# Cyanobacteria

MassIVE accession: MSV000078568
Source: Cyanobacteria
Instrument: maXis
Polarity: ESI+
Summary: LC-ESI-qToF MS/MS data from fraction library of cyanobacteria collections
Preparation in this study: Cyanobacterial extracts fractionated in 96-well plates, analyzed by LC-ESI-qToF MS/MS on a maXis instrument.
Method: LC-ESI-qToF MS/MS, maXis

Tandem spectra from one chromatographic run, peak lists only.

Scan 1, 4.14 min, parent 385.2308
# m/e	norm. int.
91.0573	52
93.0681	48
149.0193	60
151.0622	46
151.1160	57
165.1244	47
171.1186	85
206.0956	54
307.1881	58
308.1807	51
324.1294	53
324.3265	62
325.2137	62
336.6889	47
360.6812	53
380.2303	55
383.2288	91
385.2364	999

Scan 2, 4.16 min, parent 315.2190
# m/e	norm. int.
149.1359	257
160.1196	292
161.0932	371
173.0714	277
201.1672	312
203.0271	242
203.1377	247
229.1157	406
236.8801	247
237.1344	267
249.1796	401
249.2247	247
251.1985	381
255.1441	277
277.2153	401
297.1778	336
313.1785	396
313.2114	999

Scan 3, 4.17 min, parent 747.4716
# m/e	norm. int.
202.1348	90
266.9474	83
289.0695	88
325.2140	127
329.8476	75
336.0281	71
355.2325	79
385.2337	999
386.2363	302
386.3159	87
387.2398	153
423.0428	93
427.1707	68
468.9832	72
500.9597	87
527.3339	72
592.8447	69
747.4788	96

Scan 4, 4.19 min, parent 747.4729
# m/e	norm. int.
145.0354	42
199.1526	48
222.9941	48
243.1548	46
245.0764	42
285.2220	64
325.2161	109
338.1516	51
365.1933	47
373.2006	46
383.2233	58
385.2360	999
386.2384	195
387.2406	110
657.2838	42
664.7747	44
701.9062	42
721.9355	46

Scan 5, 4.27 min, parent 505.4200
# m/e	norm. int.
119.0834	102
138.1326	109
139.1097	93
161.1537	100
162.0569	89
209.1638	96
223.0917	87
272.0406	107
299.1545	113
321.2726	98
326.1990	233
326.2465	89
344.0760	84
362.1071	102
375.1478	94
467.8201	89
487.4200	158
505.4261	999

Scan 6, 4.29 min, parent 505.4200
# m/e	norm. int.
95.0852	84
105.0707	67
123.1155	67
157.1007	82
161.1336	76
173.1319	79
186.9265	79
265.2203	69
321.2733	131
326.1941	66
328.1850	78
341.0190	72
429.1474	75
487.4154	73
488.4068	70
490.4893	67
503.4216	76
505.4238	999

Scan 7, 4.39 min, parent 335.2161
# m/e	norm. int.
165.0964	31
205.0800	70
218.9471	28
225.1420	27
229.1166	39
241.9182	27
247.1225	32
257.0682	27
274.1870	35
284.2180	31
286.8882	28
291.1683	28
293.1924	36
294.2053	28
316.1960	29
333.1695	58
333.2048	103
335.2192	999

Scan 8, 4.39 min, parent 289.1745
# m/e	norm. int.
82.8930	79
107.0941	76
133.1016	74
141.1172	71
145.1001	92
148.1171	76
151.0795	94
157.0972	88
175.1146	99
187.1500	71
195.1233	76
211.0959	80
228.1802	111
247.0464	74
271.2465	72
282.1684	76
287.1971	138
289.1782	999

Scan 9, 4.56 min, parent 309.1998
# m/e	norm. int.
121.0625	231
149.0923	246
164.0826	101
189.1317	84
194.1264	118
201.0386	104
207.0997	115
223.1264	172
230.1412	84
233.1916	147
235.1305	359
250.1463	104
259.1526	90
264.2070	87
272.8720	127
291.1963	217
307.2245	91
309.2039	999

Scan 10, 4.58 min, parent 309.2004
# m/e	norm. int.
143.0909	81
149.0958	359
169.9647	77
177.0873	99
205.0827	187
206.0859	105
207.1714	81
223.0980	93
223.1302	81
235.1295	999
236.1283	132
249.1435	83
266.0315	83
268.1991	91
291.1881	150
292.2000	102
307.1770	103
309.2050	939

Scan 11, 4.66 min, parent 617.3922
# m/e	norm. int.
165.0522	117
173.0527	120
215.0998	64
216.1071	65
245.1129	123
257.1136	71
261.1109	62
291.1932	67
309.2023	137
313.1750	182
329.1545	87
331.1869	999
332.1899	173
333.2006	145
334.1929	64
334.2164	72
335.2184	110
349.1937	74

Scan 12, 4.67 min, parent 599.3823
# m/e	norm. int.
121.0614	60
161.1035	20
195.1288	21
223.1300	38
235.1308	82
236.1312	40
291.1891	77
309.2039	999
310.2072	747
311.2082	162
313.1749	502
314.1775	107
315.1876	35
329.1642	28
331.1863	42
332.1886	21
335.2177	63
492.3077	25

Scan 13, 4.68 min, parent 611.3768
# m/e	norm. int.
167.0739	86
239.0950	999
240.0997	113
253.1107	75
257.1063	844
258.1091	80
275.1162	317
307.1595	712
308.1608	118
325.1693	836
326.1715	222
327.1803	89
341.1649	90
343.1805	591
344.1852	168
439.2386	164
440.2400	99
507.2973	133

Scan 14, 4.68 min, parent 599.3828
# m/e	norm. int.
121.0607	67
194.1273	64
195.1310	25
223.1318	24
235.1313	107
236.1347	91
291.1940	68
292.1964	39
293.2012	24
309.2049	999
310.2077	933
311.2098	128
312.2130	32
313.1755	545
314.1773	140
315.1895	25
331.1876	51
335.2170	47

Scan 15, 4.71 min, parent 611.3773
# m/e	norm. int.
227.0954	231
239.0955	797
240.1001	210
241.1120	93
245.1057	131
257.1058	609
258.1084	148
271.1309	125
275.1163	464
291.1927	125
307.1569	387
308.1580	226
325.1681	999
326.1718	165
343.1775	554
343.2222	102
439.2387	105
507.2969	98

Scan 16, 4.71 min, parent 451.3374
# m/e	norm. int.
135.1167	150
183.1386	137
201.1460	173
235.2096	377
239.0924	259
251.2018	679
253.0538	145
257.1099	140
325.1677	207
331.2628	140
341.1647	138
397.3086	142
415.3203	325
433.3315	999
434.3320	520
435.3471	194
436.3530	161
451.3418	887

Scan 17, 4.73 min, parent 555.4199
# m/e	norm. int.
109.1011	126
135.1181	270
163.1145	128
165.1269	123
169.1237	134
183.1403	118
217.1947	137
223.2096	100
251.2004	850
252.2044	202
267.0627	115
267.1849	105
268.0733	100
269.2111	218
291.1939	592
303.2130	113
452.3502	103
555.4251	999

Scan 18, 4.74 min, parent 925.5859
# m/e	norm. int.
187.0708	48
216.1065	40
223.1320	38
233.1144	36
245.1103	135
255.0923	39
257.1115	171
313.1753	242
314.1795	75
331.1849	220
332.1926	71
353.1656	160
565.3060	48
639.3810	999
640.3848	379
641.3883	69
922.0084	251
923.0051	77

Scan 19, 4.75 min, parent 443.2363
# m/e	norm. int.
182.1281	71
199.0738	84
212.1247	66
221.0827	70
225.0910	74
251.1991	97
252.2122	65
275.1214	104
341.2021	102
343.1702	66
383.2185	726
383.3490	83
384.2220	68
385.2206	81
415.2528	71
425.2479	310
441.3048	105
443.2414	999

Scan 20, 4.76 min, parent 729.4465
# m/e	norm. int.
149.0922	30
175.1460	22
235.1297	259
236.1343	29
309.2046	999
310.2080	178
311.2123	35
323.1968	111
324.1984	28
383.2187	524
384.2236	143
401.2296	46
441.2975	34
443.2394	983
444.2446	250
445.2520	52
461.2464	72
484.2571	19

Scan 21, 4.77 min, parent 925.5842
# m/e	norm. int.
188.0781	135
245.1116	155
257.1123	412
313.1749	588
314.1774	185
331.1827	358
353.1679	337
354.1664	161
355.1830	167
357.1419	116
371.1792	91
635.3748	165
636.3731	100
639.3814	999
640.3863	401
641.3867	184
922.0071	310
923.0122	181

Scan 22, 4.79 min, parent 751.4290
# m/e	norm. int.
203.0667	116
229.1307	112
247.1116	118
269.2120	125
309.2005	129
314.1920	114
323.2018	143
331.1857	681
332.2176	561
333.2053	885
334.1446	114
334.2083	380
335.2187	999
336.2494	411
383.2173	177
443.2364	268
447.1341	118
751.4391	137

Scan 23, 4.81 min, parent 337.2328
# m/e	norm. int.
107.0547	61
109.1030	68
141.0695	69
143.9824	59
162.1354	58
183.1394	61
199.0482	65
207.1039	76
225.1534	58
247.1721	84
258.2848	77
307.1553	66
308.1676	101
323.1301	66
334.2063	65
335.1793	72
335.2202	321
337.2357	999

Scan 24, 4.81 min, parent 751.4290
# m/e	norm. int.
174.0807	83
217.0794	137
246.1546	161
247.1567	103
257.1108	143
331.1854	555
332.2204	780
333.2050	999
334.2065	336
335.2188	602
336.2493	590
337.2333	134
383.2168	173
401.2311	121
443.2393	322
461.2401	94
545.3727	110
751.4221	161

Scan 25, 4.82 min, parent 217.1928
# m/e	norm. int.
95.0871	388
105.0645	345
117.0707	305
121.1012	258
131.0806	376
135.1132	329
137.1030	226
147.0578	262
153.0243	258
154.0825	274
159.0711	250
161.1302	357
163.0858	357
172.0903	408
181.0965	285
189.1723	246
215.1759	238
217.1944	999

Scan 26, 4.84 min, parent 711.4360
# m/e	norm. int.
289.1641	53
289.1757	82
290.1594	22
290.1825	34
291.1932	999
292.1940	170
293.2009	45
310.2071	20
323.1974	41
369.2403	25
383.2214	155
384.2226	65
401.2267	16
429.2607	57
443.2396	289
444.2423	130
461.2497	36
529.3238	16

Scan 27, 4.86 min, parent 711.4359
# m/e	norm. int.
289.1544	21
291.1935	999
291.2455	21
292.1964	213
293.1965	28
323.1975	50
324.2011	39
369.2349	30
383.2193	86
384.2226	36
385.2247	26
399.2122	26
401.2325	28
426.2871	23
429.2584	50
443.2388	223
444.2403	50
445.2457	66

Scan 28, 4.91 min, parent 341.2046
# m/e	norm. int.
117.0945	432
146.0574	513
153.1289	423
161.1600	378
165.0977	396
170.1510	477
171.0583	423
247.1426	477
265.1637	396
283.1755	468
297.2563	405
301.1433	468
302.1112	468
304.3085	405
324.1955	396
338.3178	918
339.2742	999
339.3253	414

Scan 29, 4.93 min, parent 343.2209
# m/e	norm. int.
105.9922	72
109.0903	96
143.1183	76
156.1422	72
168.1318	72
173.1565	135
194.1090	72
200.1169	71
211.1065	162
240.3034	83
247.1417	123
258.1034	76
271.2613	73
278.2532	69
307.2286	161
323.2731	155
325.2386	155
341.2860	999

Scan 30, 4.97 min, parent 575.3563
# m/e	norm. int.
138.0603	69
155.1053	79
165.0835	72
165.1269	72
207.0971	269
208.1073	90
242.1006	84
248.1327	73
254.8170	88
289.1537	599
290.1573	95
290.6927	71
291.1930	999
292.1936	220
307.1573	104
309.2029	602
325.1743	82
573.3317	76

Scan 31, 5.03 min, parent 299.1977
# m/e	norm. int.
115.0526	182
117.0676	233
128.0612	217
129.0691	176
131.0843	283
147.1152	193
157.1022	457
159.1191	285
161.1303	176
187.1457	180
215.1148	187
221.1332	204
254.1945	195
258.2784	178
281.1930	318
283.2090	209
296.2583	182
299.2013	999

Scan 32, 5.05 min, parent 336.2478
# m/e	norm. int.
135.0797	66
145.0999	75
165.1124	83
173.0451	65
195.1020	141
204.1103	138
205.1145	95
207.1089	65
208.1146	63
248.1331	75
258.2857	103
259.2838	77
299.1957	82
316.1989	83
318.2423	85
334.2092	81
334.2371	72
336.2513	999

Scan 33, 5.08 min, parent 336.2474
# m/e	norm. int.
122.0597	77
123.1196	52
133.0966	53
137.1356	60
143.0954	61
165.1098	100
194.1125	78
195.0992	76
205.1134	67
246.1198	73
258.2740	60
287.2011	53
317.2046	63
318.2419	161
333.2054	56
334.2036	199
334.2386	186
336.2512	999

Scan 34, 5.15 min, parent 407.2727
# m/e	norm. int.
117.0938	52
135.0083	60
181.1168	54
193.0821	50
237.1795	136
261.1233	49
263.0468	49
270.9881	49
315.1347	48
317.2155	49
323.2305	49
325.1692	72
333.1975	66
335.2406	52
341.2395	48
404.2509	78
405.2525	73
407.2773	999

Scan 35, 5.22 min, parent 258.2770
# m/e	norm. int.
103.9437	25
105.0688	27
122.9167	29
123.1173	27
139.1099	24
147.1183	24
155.0459	24
168.1456	25
200.8637	31
223.1039	25
236.9507	26
239.1523	27
241.8189	28
251.2033	36
253.0948	24
256.2631	42
256.2949	33
258.2805	999

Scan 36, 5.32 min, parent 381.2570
# m/e	norm. int.
103.9813	101
133.0651	95
148.1243	83
171.0379	83
173.1317	103
177.0873	99
205.1197	81
207.1169	81
211.0652	85
241.0768	134
264.9775	81
295.2164	93
310.1627	85
342.2442	80
361.1748	121
363.2476	91
379.1951	197
381.2602	999

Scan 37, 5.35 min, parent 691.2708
# m/e	norm. int.
179.0657	115
190.0971	195
231.0990	184
238.1622	122
271.1322	122
339.1989	284
357.2053	999
358.2106	175
359.2159	115
376.1817	115
387.1871	144
414.1744	140
415.1860	120
597.2800	135
611.2839	175
612.2902	311
613.2994	169
689.2974	115

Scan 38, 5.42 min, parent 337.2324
# m/e	norm. int.
125.1352	33
163.1178	35
165.0681	33
165.0900	35
175.1125	33
183.0854	35
187.1488	33
190.0551	40
199.1102	33
206.1133	33
225.1685	35
239.1553	33
250.0801	33
258.2771	48
295.1991	39
318.2124	43
335.2236	124
337.2350	999

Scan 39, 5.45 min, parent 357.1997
# m/e	norm. int.
117.0011	82
144.0995	63
161.0678	77
165.0533	68
171.1186	61
179.0629	98
189.1260	101
191.0682	999
192.0696	88
213.1230	155
213.1663	66
215.1292	63
231.0991	71
273.6975	74
350.2127	71
355.1485	81
355.2531	82
357.2025	217

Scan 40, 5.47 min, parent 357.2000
# m/e	norm. int.
136.1306	27
150.0631	38
165.0530	30
173.0895	34
187.0324	40
190.0987	27
191.0681	999
191.1814	33
192.0714	115
214.1494	29
231.0988	41
279.1901	26
281.2657	25
283.0910	24
299.1613	25
339.1958	80
355.1933	33
357.2026	237

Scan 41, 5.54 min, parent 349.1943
# m/e	norm. int.
45.9896	558
101.0584	558
147.0797	604
149.0606	697
154.0488	569
181.0821	581
187.1122	581
205.8757	523
269.2220	581
297.1583	662
300.1470	650
303.0537	581
305.2473	534
307.2289	546
329.2444	534
346.2412	860
347.2245	999
347.2524	650

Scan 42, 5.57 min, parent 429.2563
# m/e	norm. int.
123.1328	98
158.9622	164
159.1112	100
226.9501	143
239.1058	124
307.2459	104
309.2235	124
345.1990	98
355.1897	100
361.2289	132
367.2247	573
368.2241	115
369.2404	965
370.2386	319
382.2271	104
415.2553	196
427.2428	494
429.2599	999

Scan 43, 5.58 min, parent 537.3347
# m/e	norm. int.
193.0824	116
203.0014	75
217.1333	73
222.8182	71
250.1616	71
276.1095	70
323.1505	253
324.2257	82
331.1752	85
359.1742	66
364.9186	80
413.2390	66
428.8008	83
467.8587	71
507.5017	68
535.2852	90
535.3569	75
537.3384	999

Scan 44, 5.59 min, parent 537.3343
# m/e	norm. int.
119.0919	47
165.0857	50
169.1609	67
193.0835	81
229.2027	53
239.0964	47
256.8951	55
287.1334	49
323.1460	444
324.1513	131
367.2068	69
377.1584	56
404.0942	49
437.1780	54
520.3113	48
534.3762	58
534.8364	60
537.3389	999

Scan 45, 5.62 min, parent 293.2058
# m/e	norm. int.
98.0952	58
110.9483	58
117.0721	52
123.1151	57
139.1119	59
142.1209	75
149.1313	53
157.0967	50
160.1329	155
175.1140	54
230.1679	51
241.2029	52
253.2177	55
265.2199	53
273.2185	58
277.2144	163
279.1434	53
293.2084	999

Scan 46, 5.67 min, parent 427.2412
# m/e	norm. int.
210.0974	44
239.0966	50
291.1132	59
295.2311	44
307.2047	55
328.2517	48
339.1885	82
357.2027	59
367.2218	999
367.2681	89
368.2261	184
379.1866	45
421.2307	59
423.2284	54
424.2878	72
425.2718	54
425.3292	48
427.2458	375

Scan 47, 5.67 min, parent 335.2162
# m/e	norm. int.
91.0382	89
121.0289	88
145.1037	82
206.1274	100
207.1002	104
208.1490	85
236.1669	83
246.1238	88
247.1299	999
248.1358	159
264.1258	85
277.2130	104
294.2452	97
295.2501	94
310.1973	97
317.2077	216
333.2037	127
335.2200	550

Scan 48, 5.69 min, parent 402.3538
# m/e	norm. int.
134.1756	18
188.9152	17
195.0977	17
205.1165	17
229.0733	18
254.0515	18
283.2640	445
284.2662	86
286.2642	18
290.1258	23
300.1716	18
325.9013	20
351.6703	22
355.2059	17
377.6766	17
395.2222	22
400.2539	17
402.3582	999

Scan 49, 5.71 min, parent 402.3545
# m/e	norm. int.
154.0633	23
185.1402	24
187.1522	26
214.1669	27
217.1215	23
222.0820	29
263.0723	26
279.1801	21
283.2640	453
284.1836	25
284.2667	139
337.1669	22
337.2306	21
363.2495	21
364.2570	63
382.1626	22
400.1720	28
402.3578	999

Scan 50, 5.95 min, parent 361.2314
# m/e	norm. int.
133.0691	43
147.0795	41
172.1431	56
188.0737	57
191.1870	44
199.1539	41
226.9555	42
273.1414	41
277.1523	48
281.1941	44
284.0899	44
286.3127	47
298.8965	50
318.2548	41
343.2330	64
358.2347	70
359.2338	120
361.2350	999

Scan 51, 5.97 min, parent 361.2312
# m/e	norm. int.
175.1122	161
181.0979	90
189.0629	129
191.0988	90
195.1172	88
203.1205	100
207.0993	147
217.1157	90
219.0937	131
220.0994	88
226.9456	92
241.1999	90
277.2117	100
346.1832	105
347.1615	100
359.1548	100
359.1809	88
361.2325	999

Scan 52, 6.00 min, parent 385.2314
# m/e	norm. int.
133.0621	137
173.0895	137
188.1500	90
211.0792	81
216.1120	457
217.0844	104
217.1134	124
230.1469	81
257.1117	232
297.1462	273
304.7081	85
334.1253	122
337.1487	83
351.3270	87
362.1864	92
365.2103	98
383.2205	148
385.2365	999

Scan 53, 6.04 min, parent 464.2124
# m/e	norm. int.
201.0415	30
210.1295	35
220.9333	34
227.2371	30
291.1919	31
292.1299	31
301.2136	29
306.0268	35
319.2146	34
363.1928	40
370.1387	29
375.1870	62
387.0325	33
387.1951	38
405.2042	45
461.2868	43
462.2745	36
464.2178	999

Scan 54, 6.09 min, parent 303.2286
# m/e	norm. int.
105.0706	70
119.0867	104
131.0876	75
145.1002	101
147.1164	96
149.0932	64
149.1313	74
171.1188	60
175.1493	96
183.1188	68
201.1266	78
219.1369	98
239.1834	54
241.1966	73
285.2222	60
301.1417	999
301.2160	201
303.2320	524

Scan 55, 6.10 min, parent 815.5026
# m/e	norm. int.
106.0688	77
247.2090	94
253.0444	84
261.1495	90
371.1964	80
380.1686	90
429.2624	146
433.2352	94
493.2399	78
497.1992	82
501.3125	90
555.2435	80
570.1945	78
588.1161	78
654.3075	80
760.4776	99
811.5408	94
815.5140	999

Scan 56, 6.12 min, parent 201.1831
# m/e	norm. int.
97.9913	84
103.0746	270
109.1018	122
115.9856	80
117.0903	97
121.0987	98
125.0994	102
131.0840	111
145.1234	134
155.1103	129
159.1353	101
165.0707	87
167.0819	81
176.0797	85
178.1041	100
183.1722	210
188.0968	122
201.1842	999

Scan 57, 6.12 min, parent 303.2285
# m/e	norm. int.
105.0675	94
117.0661	80
131.0877	132
145.1014	96
173.1325	122
177.0911	104
187.1480	112
197.1410	75
228.2311	78
241.1570	73
245.0825	161
283.2042	94
285.2177	80
285.2409	81
301.1415	999
301.2148	278
301.2963	75
303.2318	534

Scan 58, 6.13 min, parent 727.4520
# m/e	norm. int.
147.0724	69
165.1244	78
281.1794	69
323.2093	102
335.1315	85
337.1273	77
360.2492	106
361.1236	77
362.2666	80
363.2091	90
368.2343	106
371.1693	91
387.2438	115
524.1264	93
532.2311	80
650.7330	74
665.2900	87
727.4585	999

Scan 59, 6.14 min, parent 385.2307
# m/e	norm. int.
107.0527	128
141.0673	107
158.1064	119
162.0976	130
177.0560	109
177.1163	109
185.1107	103
217.0834	879
218.1377	122
219.0882	163
239.1323	132
299.2105	111
309.1959	117
339.1964	210
345.2845	115
369.2277	103
383.2144	208
385.2342	999

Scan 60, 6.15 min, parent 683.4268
# m/e	norm. int.
155.1003	81
239.1330	295
240.1360	298
257.1402	274
275.1547	182
350.0901	82
359.2291	79
360.2496	117
371.1603	97
371.9632	81
375.1944	79
408.2382	100
439.3100	87
440.3155	111
457.3254	148
679.4757	81
681.2989	154
683.4312	999

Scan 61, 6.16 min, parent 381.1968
# m/e	norm. int.
91.0592	87
119.0878	90
131.0839	84
158.0013	82
177.0537	163
217.0827	486
227.9545	82
235.0643	82
239.1351	111
245.1544	97
253.1540	128
287.1003	87
301.1411	999
302.1479	213
319.2606	84
325.2410	82
342.1667	82
381.1987	102

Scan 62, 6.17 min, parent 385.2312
# m/e	norm. int.
152.0838	66
165.0534	69
169.1017	138
217.0849	227
229.0675	73
239.1374	69
253.1547	98
269.1533	71
307.2262	75
339.1929	162
340.1952	97
364.1894	68
382.2438	82
382.7334	71
383.1871	89
383.2266	89
383.3410	68
385.2348	999

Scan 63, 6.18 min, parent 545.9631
# m/e	norm. int.
130.0391	64
166.0180	116
168.0154	122
201.9956	885
203.9924	757
204.9948	99
205.9907	172
387.9361	83
389.9328	77
391.9290	74
415.9308	447
416.9353	105
417.9276	999
418.9335	119
419.9250	633
420.9297	78
421.9225	128
545.9665	72

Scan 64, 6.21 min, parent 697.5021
# m/e	norm. int.
148.0539	58
191.0689	80
235.1330	88
253.1584	72
359.2169	147
359.2483	79
360.2511	999
361.2516	219
365.2074	77
375.1801	60
376.9426	62
377.1976	56
383.2192	305
385.2303	111
386.2417	72
449.2113	57
648.1461	59
697.5065	65

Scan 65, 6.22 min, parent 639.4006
# m/e	norm. int.
191.0698	49
223.2197	51
257.1074	50
258.1123	48
301.1401	71
325.1787	69
331.2193	115
359.2209	88
360.2513	599
361.2534	153
362.2567	53
363.2547	207
434.9885	54
465.2369	52
553.2971	79
580.2682	59
625.2677	82
639.4077	999

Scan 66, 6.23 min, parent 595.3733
# m/e	norm. int.
107.0486	86
155.0656	79
167.1019	85
204.1828	79
209.1553	97
257.1252	83
259.1076	94
287.1474	81
295.2229	81
319.1111	88
319.2186	153
330.1549	81
421.1701	85
509.2600	81
537.3024	88
593.2567	92
593.3528	88
595.3775	999

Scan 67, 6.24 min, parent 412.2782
# m/e	norm. int.
185.0822	199
198.0889	208
199.0929	54
217.0699	70
268.1639	80
269.1747	58
296.1963	92
297.2038	286
298.2078	166
312.1912	85
326.2104	145
329.1974	90
332.2253	58
337.2343	283
338.2117	87
371.1543	58
394.2716	124
412.2840	999

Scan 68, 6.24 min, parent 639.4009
# m/e	norm. int.
113.0610	43
142.0807	41
153.0966	33
171.0690	41
201.0073	38
302.1429	36
325.1726	34
326.9839	43
331.2243	186
332.2276	74
334.0718	35
353.1537	36
553.2923	39
579.2653	76
597.2610	39
599.1266	37
628.9555	35
639.4082	999

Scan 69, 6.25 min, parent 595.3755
# m/e	norm. int.
151.1159	56
205.1052	47
223.1185	60
231.1021	51
246.1177	49
286.9854	53
355.1574	53
371.2149	59
424.8046	47
445.0701	54
451.2254	55
509.2531	70
509.3374	56
537.2816	69
540.1893	50
569.2754	71
574.3019	53
595.3807	999

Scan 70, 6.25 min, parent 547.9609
# m/e	norm. int.
163.1126	204
201.9987	363
203.0058	208
203.9910	428
205.9939	463
239.1367	220
247.2080	212
337.2622	204
349.2191	197
359.2158	239
417.9275	957
419.9261	999
420.9303	324
421.9171	266
435.8397	228
509.7462	204
529.3752	239
531.3815	220

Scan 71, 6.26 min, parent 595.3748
# m/e	norm. int.
141.0554	27
171.0689	27
230.2043	29
261.0428	29
276.1492	27
331.2263	33
408.2605	29
447.2180	28
480.6656	27
509.2599	35
520.2555	26
537.2844	41
551.9036	27
569.3108	62
570.3101	40
592.4156	38
593.8381	36
595.3805	999

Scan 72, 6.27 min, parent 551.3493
# m/e	norm. int.
142.9455	70
193.0157	74
203.9884	81
209.1580	84
228.1947	67
230.0715	67
232.1318	76
237.1220	90
241.0795	74
242.0910	81
257.1123	77
331.1716	68
349.2822	67
410.0613	100
425.2132	68
444.2768	73
466.2523	86
551.3542	999

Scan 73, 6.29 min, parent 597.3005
# m/e	norm. int.
244.1360	25
331.2245	40
341.9677	21
346.2205	21
435.2071	22
449.0846	23
469.2511	26
495.2359	35
537.2841	111
538.2803	38
566.2917	35
569.2762	33
569.3167	31
570.2880	27
571.3141	21
595.2996	22
595.3803	969
597.3073	999

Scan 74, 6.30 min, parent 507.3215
# m/e	norm. int.
107.0877	92
112.9954	83
156.0758	84
173.0765	94
195.0979	84
229.0764	83
250.2216	78
289.0457	88
294.2935	94
316.2343	79
322.2293	91
365.2078	101
371.1842	79
391.1854	79
421.2245	78
452.2871	84
505.3225	94
507.3288	999
